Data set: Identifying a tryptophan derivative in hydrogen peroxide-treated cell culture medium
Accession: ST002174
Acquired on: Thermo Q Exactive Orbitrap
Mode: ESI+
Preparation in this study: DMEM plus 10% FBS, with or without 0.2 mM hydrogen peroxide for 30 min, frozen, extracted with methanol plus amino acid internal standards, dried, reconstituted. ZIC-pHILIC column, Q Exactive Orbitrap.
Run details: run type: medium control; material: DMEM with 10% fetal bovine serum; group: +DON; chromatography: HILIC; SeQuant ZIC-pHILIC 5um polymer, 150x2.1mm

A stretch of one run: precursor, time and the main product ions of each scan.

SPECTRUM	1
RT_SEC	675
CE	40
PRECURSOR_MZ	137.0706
m/z (Th)|rel_int
56.031|5
59.061|9
88.058|100
90.063|40
137.071|34
$$$$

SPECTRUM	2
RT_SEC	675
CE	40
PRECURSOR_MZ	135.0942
m/z (Th)|rel_int
59.060|8
88.058|100
89.042|5
106.069|2
$$$$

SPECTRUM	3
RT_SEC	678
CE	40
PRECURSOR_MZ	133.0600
m/z (Th)|rel_int
58.057|9
86.052|100
87.055|4
133.060|15
$$$$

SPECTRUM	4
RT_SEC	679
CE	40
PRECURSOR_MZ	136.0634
m/z (Th)|rel_int
60.057|9
88.058|8
89.055|100
136.063|14
$$$$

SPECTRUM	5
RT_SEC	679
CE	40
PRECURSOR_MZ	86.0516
m/z (Th)|rel_int
56.050|16
58.057|42
71.074|100
86.051|75
$$$$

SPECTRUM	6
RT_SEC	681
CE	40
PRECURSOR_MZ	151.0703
m/z (Th)|rel_int
58.057|11
86.052|100
87.055|17
88.058|4
104.062|26
133.060|25
134.063|14
151.070|8
$$$$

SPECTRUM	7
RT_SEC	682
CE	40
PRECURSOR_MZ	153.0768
m/z (Th)|rel_int
59.060|11
88.058|100
106.069|23
135.067|27
153.077|7
$$$$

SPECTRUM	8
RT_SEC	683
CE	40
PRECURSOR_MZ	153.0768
m/z (Th)|rel_int
60.057|11
88.058|3
89.055|100
107.066|27
136.064|24
137.070|2
$$$$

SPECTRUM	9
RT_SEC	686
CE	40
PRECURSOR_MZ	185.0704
m/z (Th)|rel_int
60.081|9
61.085|13
71.074|3
72.077|18
86.097|3
87.100|100
98.985|41
99.989|3
105.110|3
125.000|36
126.004|23
126.013|4
$$$$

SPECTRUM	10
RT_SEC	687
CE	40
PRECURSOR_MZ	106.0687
m/z (Th)|rel_int
59.060|54
76.894|5
88.058|100
89.043|6
$$$$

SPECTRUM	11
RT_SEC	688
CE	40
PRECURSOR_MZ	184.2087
m/z (Th)|rel_int
57.542|97
62.174|77
62.657|100
67.080|83
114.409|76
155.680|76
155.781|77
163.107|91
$$$$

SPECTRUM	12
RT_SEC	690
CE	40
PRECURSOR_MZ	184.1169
m/z (Th)|rel_int
60.082|26
71.074|32
86.097|100
86.937|5
98.985|56
125.000|42
$$$$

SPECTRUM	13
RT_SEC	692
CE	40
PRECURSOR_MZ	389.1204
m/z (Th)|rel_int
57.902|76
133.842|100
157.083|100
226.194|79
279.265|79
389.119|92
$$$$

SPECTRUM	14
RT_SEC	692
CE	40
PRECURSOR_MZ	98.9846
m/z (Th)|rel_int
70.635|93
70.737|86
98.985|100
$$$$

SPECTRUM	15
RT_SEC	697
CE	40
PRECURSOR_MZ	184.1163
m/z (Th)|rel_int
57.029|7
60.082|25
71.074|24
86.097|100
98.985|39
125.000|49
$$$$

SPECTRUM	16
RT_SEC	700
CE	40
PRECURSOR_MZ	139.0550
m/z (Th)|rel_int
51.011|17
56.004|17
77.028|100
92.047|56
$$$$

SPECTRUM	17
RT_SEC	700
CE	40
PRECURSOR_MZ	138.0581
m/z (Th)|rel_int
76.031|100
91.050|66
120.048|7
138.058|5
$$$$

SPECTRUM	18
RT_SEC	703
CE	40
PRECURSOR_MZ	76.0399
m/z (Th)|rel_int
50.686|10
58.191|10
72.994|11
73.249|9
76.040|100
$$$$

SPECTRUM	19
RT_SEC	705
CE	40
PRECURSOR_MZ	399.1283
m/z (Th)|rel_int
157.083|62
184.073|100
220.955|97
220.980|94
333.340|51
353.428|46
$$$$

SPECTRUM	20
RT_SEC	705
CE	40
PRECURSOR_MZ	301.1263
m/z (Th)|rel_int
54.549|15
57.137|16
76.823|15
90.367|17
99.498|20
135.359|19
184.073|100
217.277|90
217.302|41
249.395|18
255.649|19
$$$$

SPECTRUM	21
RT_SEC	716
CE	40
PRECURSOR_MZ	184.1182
m/z (Th)|rel_int
60.082|28
71.074|27
86.097|100
98.985|44
125.000|43
$$$$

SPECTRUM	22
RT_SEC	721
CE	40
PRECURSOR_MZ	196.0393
m/z (Th)|rel_int
119.157|69
124.020|65
150.034|90
186.928|100
$$$$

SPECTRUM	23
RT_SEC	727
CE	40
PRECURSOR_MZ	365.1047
m/z (Th)|rel_int
61.953|10
153.115|12
157.077|11
365.105|100
$$$$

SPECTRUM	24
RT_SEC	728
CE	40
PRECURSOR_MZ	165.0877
m/z (Th)|rel_int
60.057|5
88.061|4
89.068|18
100.056|10
102.071|7
118.079|100
165.088|34
$$$$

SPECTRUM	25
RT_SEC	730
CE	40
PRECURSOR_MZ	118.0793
m/z (Th)|rel_int
56.551|21
71.259|24
79.302|24
89.068|55
99.225|20
100.056|39
100.536|22
115.403|25
118.079|100
$$$$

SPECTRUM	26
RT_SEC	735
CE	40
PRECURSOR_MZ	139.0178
m/z (Th)|rel_int
52.738|53
54.198|48
62.638|47
62.822|54
79.666|54
92.111|100
121.040|79
$$$$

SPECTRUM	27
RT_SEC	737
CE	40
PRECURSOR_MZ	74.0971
m/z (Th)|rel_int
63.521|3
74.097|100
$$$$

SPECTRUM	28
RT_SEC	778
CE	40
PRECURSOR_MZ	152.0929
m/z (Th)|rel_int
51.170|29
55.060|29
63.547|27
64.578|32
64.810|29
74.706|26
78.268|38
88.058|100
120.370|32
$$$$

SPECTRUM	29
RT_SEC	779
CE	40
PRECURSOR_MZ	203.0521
m/z (Th)|rel_int
58.484|13
60.355|14
65.713|13
67.276|13
88.356|12
89.678|13
99.824|13
115.449|15
120.974|16
203.053|100
$$$$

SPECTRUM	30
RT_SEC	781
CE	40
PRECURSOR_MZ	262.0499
m/z (Th)|rel_int
90.753|15
91.632|15
100.532|18
119.430|13
130.192|17
202.977|21
218.029|100
262.050|42
$$$$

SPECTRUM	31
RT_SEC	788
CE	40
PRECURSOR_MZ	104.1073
m/z (Th)|rel_int
55.964|2
58.066|6
60.081|39
104.107|100
$$$$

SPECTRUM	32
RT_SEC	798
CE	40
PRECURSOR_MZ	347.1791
m/z (Th)|rel_int
70.897|82
102.942|100
115.076|97
226.188|94
$$$$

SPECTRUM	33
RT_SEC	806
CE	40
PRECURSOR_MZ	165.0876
m/z (Th)|rel_int
60.936|3
88.060|3
89.068|15
100.056|10
102.072|9
118.079|100
165.088|35
$$$$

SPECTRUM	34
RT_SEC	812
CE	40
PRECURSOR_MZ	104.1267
m/z (Th)|rel_int
58.066|11
58.901|8
60.082|100
$$$$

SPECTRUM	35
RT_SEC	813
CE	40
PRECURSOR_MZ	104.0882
m/z (Th)|rel_int
58.066|11
59.074|4
60.081|100
$$$$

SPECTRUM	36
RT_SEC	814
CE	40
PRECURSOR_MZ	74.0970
m/z (Th)|rel_int
74.097|100
$$$$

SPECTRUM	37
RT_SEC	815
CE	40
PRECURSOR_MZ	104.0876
m/z (Th)|rel_int
58.066|13
59.074|3
60.081|100
$$$$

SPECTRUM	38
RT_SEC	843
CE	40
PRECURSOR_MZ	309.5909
m/z (Th)|rel_int
56.150|39
62.362|42
62.660|40
66.421|43
75.253|43
78.269|45
88.059|44
219.366|87
219.391|100
274.287|41
$$$$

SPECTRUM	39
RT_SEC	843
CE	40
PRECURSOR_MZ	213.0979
m/z (Th)|rel_int
68.911|13
98.873|12
133.847|13
213.099|100
$$$$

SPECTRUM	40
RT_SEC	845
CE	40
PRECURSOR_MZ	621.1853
m/z (Th)|rel_int
226.196|25
234.053|25
489.965|19
621.188|100
$$$$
